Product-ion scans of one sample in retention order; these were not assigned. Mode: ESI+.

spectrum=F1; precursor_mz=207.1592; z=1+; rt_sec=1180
m/z|rel. int.
53.0026|0.07
53.0390|0.10
55.0546|0.27
57.0702|0.65
81.0336|0.14
83.0855|0.07
89.0597|1.00
101.0961|0.15
107.0703|0.09
109.0284|0.12
133.0861|0.06

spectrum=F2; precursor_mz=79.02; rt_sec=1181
m/z|rel. int.
61.0109|0.22
62.0187|0.07
63.9979|1.00
79.0212|0.77

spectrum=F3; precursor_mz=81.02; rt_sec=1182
m/z|rel. int.
63.0067|0.25
64.0145|0.08
64.9859|0.04
65.9937|1.00
81.0170|0.82

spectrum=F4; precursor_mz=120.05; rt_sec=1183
m/z|rel. int.
61.0109|0.13
63.9979|0.48
79.0212|1.00

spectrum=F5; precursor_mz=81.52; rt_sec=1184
m/z|rel. int.
63.0067|0.25
64.0145|0.08
65.9938|1.00

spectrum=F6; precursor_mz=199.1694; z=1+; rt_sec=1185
m/z|rel. int.
53.0026|0.11
55.0546|0.18
69.0700|1.00
111.1169|0.32

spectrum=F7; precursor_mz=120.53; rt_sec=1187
m/z|rel. int.
61.0109|0.12
63.9979|0.48
79.0212|1.00
80.0245|0.05

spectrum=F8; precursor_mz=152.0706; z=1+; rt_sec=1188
m/z|rel. int.
53.0390|0.21
65.0388|0.05
79.0543|0.49
81.0335|0.12
89.0386|0.07
95.0492|0.04
106.0652|0.27
107.0492|1.00
109.0285|0.09
110.0601|0.12
123.0441|0.05
134.0601|0.18
135.0441|0.31
152.0707|0.35

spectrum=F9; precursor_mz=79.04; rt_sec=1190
m/z|rel. int.
61.0109|0.24
62.0187|0.07
63.9979|1.00

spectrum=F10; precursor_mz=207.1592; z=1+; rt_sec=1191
m/z|rel. int.
53.0025|0.07
53.0389|0.08
55.0546|0.24
57.0702|0.58
81.0334|0.08
89.0597|1.00
101.0962|0.10
107.0703|0.08
109.0285|0.10
130.0864|0.05
133.0863|0.06

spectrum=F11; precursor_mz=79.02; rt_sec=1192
m/z|rel. int.
61.0109|0.23
62.0187|0.07
63.9979|1.00
79.0212|0.77

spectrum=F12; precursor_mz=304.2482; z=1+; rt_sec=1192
m/z|rel. int.
53.0026|0.12
55.0546|0.25
69.0700|1.00
71.0492|0.06
91.0542|0.07
111.1169|0.72

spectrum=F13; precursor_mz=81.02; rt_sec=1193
m/z|rel. int.
63.0067|0.25
64.0145|0.08
65.9937|1.00
81.0170|0.78

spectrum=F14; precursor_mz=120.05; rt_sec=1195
m/z|rel. int.
61.0109|0.13
63.9979|0.49
79.0212|1.00

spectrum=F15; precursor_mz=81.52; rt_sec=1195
m/z|rel. int.
63.0067|0.25
64.0145|0.08
64.9859|0.05
65.9937|1.00

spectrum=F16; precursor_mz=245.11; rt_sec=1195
m/z|rel. int.
54.0728|0.05
54.0790|0.04
56.9651|0.23
67.0066|0.04
69.0700|0.08
71.9520|0.33
84.9598|1.00
102.9704|0.32
102.9755|0.06
120.9807|0.18
169.0413|0.05
180.9845|0.09

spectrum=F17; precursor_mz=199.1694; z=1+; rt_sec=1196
m/z|rel. int.
53.0026|0.11
55.0546|0.20
69.0700|1.00
111.1168|0.33

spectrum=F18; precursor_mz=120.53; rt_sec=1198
m/z|rel. int.
61.0109|0.13
63.9979|0.49
79.0212|1.00
80.0245|0.05

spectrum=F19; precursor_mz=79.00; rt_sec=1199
m/z|rel. int.
61.0109|0.25
62.0187|0.07
63.9979|1.00

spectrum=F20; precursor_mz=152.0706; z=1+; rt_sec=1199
m/z|rel. int.
53.0390|0.22
79.0543|0.52
81.0335|0.13
89.0386|0.06
95.0492|0.05
106.0652|0.27
107.0492|1.00
109.0285|0.08
110.0600|0.06
123.0440|0.05
134.0600|0.19
135.0441|0.28
152.0707|0.32

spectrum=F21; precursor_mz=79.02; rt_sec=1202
m/z|rel. int.
61.0109|0.23
62.0187|0.07
63.9979|1.00
79.0212|0.79

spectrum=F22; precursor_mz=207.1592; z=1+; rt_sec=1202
m/z|rel. int.
53.0026|0.06
55.0546|0.25
57.0702|0.57
81.0335|0.08
89.0597|1.00
101.0961|0.12
107.0703|0.10
109.0285|0.08
122.9247|0.07

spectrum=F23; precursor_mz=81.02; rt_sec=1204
m/z|rel. int.
63.0067|0.25
64.0145|0.07
65.9937|1.00
81.0170|0.83

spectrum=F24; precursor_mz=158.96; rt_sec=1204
m/z|rel. int.
55.9347|0.09
61.0109|0.09
63.9979|0.17
65.9937|0.21
72.0444|0.10
79.0212|0.71
81.0171|0.70
90.9767|1.00

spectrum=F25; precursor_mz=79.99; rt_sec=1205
m/z|rel. int.
53.0389|0.27
62.0102|0.16
62.0142|0.39
63.0181|0.05
63.0220|0.12
63.9979|1.00
64.9973|0.65
65.0012|0.75

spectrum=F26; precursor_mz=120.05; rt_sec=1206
m/z|rel. int.
61.0109|0.13
63.9979|0.48
79.0212|1.00

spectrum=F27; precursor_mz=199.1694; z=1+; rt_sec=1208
m/z|rel. int.
53.0026|0.11
55.0546|0.17
69.0700|1.00
83.0855|0.04
111.1169|0.32

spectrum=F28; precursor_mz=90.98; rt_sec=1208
m/z|rel. int.
54.9297|0.04
61.0261|0.04
62.9819|0.31
65.0388|1.00
85.9228|0.05

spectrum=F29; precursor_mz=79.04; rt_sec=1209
m/z|rel. int.
61.0109|0.23
62.0187|0.07
63.9979|1.00

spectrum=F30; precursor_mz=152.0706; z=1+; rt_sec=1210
m/z|rel. int.
53.0390|0.22
79.0542|0.47
81.0335|0.13
89.0386|0.06
95.0491|0.05
106.0651|0.25
107.0491|1.00
109.0284|0.08
110.0600|0.05
123.0440|0.06
134.0600|0.16
135.0440|0.28
152.0706|0.35

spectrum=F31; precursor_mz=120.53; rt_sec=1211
m/z|rel. int.
61.0109|0.12
63.9979|0.48
79.0212|1.00
80.0245|0.06

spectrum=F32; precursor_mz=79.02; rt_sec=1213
m/z|rel. int.
61.0109|0.23
62.0187|0.07
63.9979|1.00
79.0212|0.78

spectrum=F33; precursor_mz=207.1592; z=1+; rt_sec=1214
m/z|rel. int.
55.0546|0.25
57.0702|0.63
83.0854|0.08
89.0597|1.00
101.0961|0.11

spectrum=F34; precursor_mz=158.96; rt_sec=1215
m/z|rel. int.
79.0212|0.11
81.0170|0.11
90.9766|1.00

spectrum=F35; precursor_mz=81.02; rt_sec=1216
m/z|rel. int.
63.0066|0.26
64.0145|0.08
65.9937|1.00
81.0170|0.84

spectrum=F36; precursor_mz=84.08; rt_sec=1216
m/z|rel. int.
53.0026|0.39
56.0498|0.58
84.0808|1.00

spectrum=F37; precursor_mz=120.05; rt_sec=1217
m/z|rel. int.
61.0109|0.13
63.9979|0.48
79.0212|1.00

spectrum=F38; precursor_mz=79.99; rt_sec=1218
m/z|rel. int.
53.0390|0.31
62.0103|0.16
62.0142|0.44
63.0181|0.05
63.0220|0.12
63.9979|1.00
64.9973|0.63
65.0012|0.77

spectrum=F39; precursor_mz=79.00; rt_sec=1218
m/z|rel. int.
61.0109|0.24
62.0187|0.08
63.9979|1.00

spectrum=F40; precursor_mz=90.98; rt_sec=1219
m/z|rel. int.
51.2508|0.07
52.7551|0.07
54.1083|0.07
54.8624|0.07
62.5691|0.08
62.9820|0.35
63.5428|0.09
65.0388|1.00

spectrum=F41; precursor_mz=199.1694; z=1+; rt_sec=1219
m/z|rel. int.
53.0026|0.12
55.0546|0.19
69.0700|1.00
111.1169|0.31

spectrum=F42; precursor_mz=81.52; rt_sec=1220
m/z|rel. int.
63.0067|0.25
64.0145|0.07
65.9937|1.00

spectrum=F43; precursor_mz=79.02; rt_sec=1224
m/z|rel. int.
61.0109|0.24
62.0187|0.07
63.9979|1.00
79.0212|0.82

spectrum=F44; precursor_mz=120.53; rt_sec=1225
m/z|rel. int.
61.0109|0.14
63.9979|0.54
79.0212|1.00
80.0245|0.06

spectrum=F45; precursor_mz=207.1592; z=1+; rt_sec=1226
m/z|rel. int.
53.0025|0.04
55.0546|0.30
57.0702|0.65
83.0854|0.09
89.0597|1.00
101.0960|0.14
107.0701|0.09
109.0285|0.04
133.0858|0.04

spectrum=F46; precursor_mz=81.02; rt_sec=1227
m/z|rel. int.
63.0067|0.24
64.0145|0.08
65.9937|1.00
81.0170|0.81

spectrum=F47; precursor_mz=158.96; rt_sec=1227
m/z|rel. int.
55.9348|0.07
63.9980|0.10
65.9937|0.09
72.0445|0.04
79.0213|0.37
81.0171|0.32
90.9767|1.00

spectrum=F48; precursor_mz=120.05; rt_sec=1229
m/z|rel. int.
61.0109|0.14
63.9979|0.49
79.0212|1.00

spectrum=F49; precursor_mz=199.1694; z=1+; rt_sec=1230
m/z|rel. int.
53.0026|0.10
55.0546|0.19
69.0700|1.00
111.1169|0.29

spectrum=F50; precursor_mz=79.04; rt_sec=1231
m/z|rel. int.
61.0109|0.24
62.0187|0.07
63.9979|1.00

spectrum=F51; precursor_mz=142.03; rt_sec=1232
m/z|rel. int.
55.0546|0.06
56.9651|0.28
62.9903|0.04
64.9860|0.04
65.9938|0.06
75.9480|0.04
96.0635|0.05
101.0032|1.00

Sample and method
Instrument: Q Exactive
Run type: standard
Method: MS/MS fragmentation, positive mode
Material: metabolite standard mixture 3 (sugars, organic acids, phosphates, nucleotides)
Study: Glasgow Polyomics Metabolite Standards (mainly amino acid, sugar, nucleotide, and TCA cycle metabolism) measured with pHILIC and HILIC gradients
Tags: Metabolite Standards, Reference Compounds, Amino acids, Sugars, TCA cycle intermediates, pHILIC
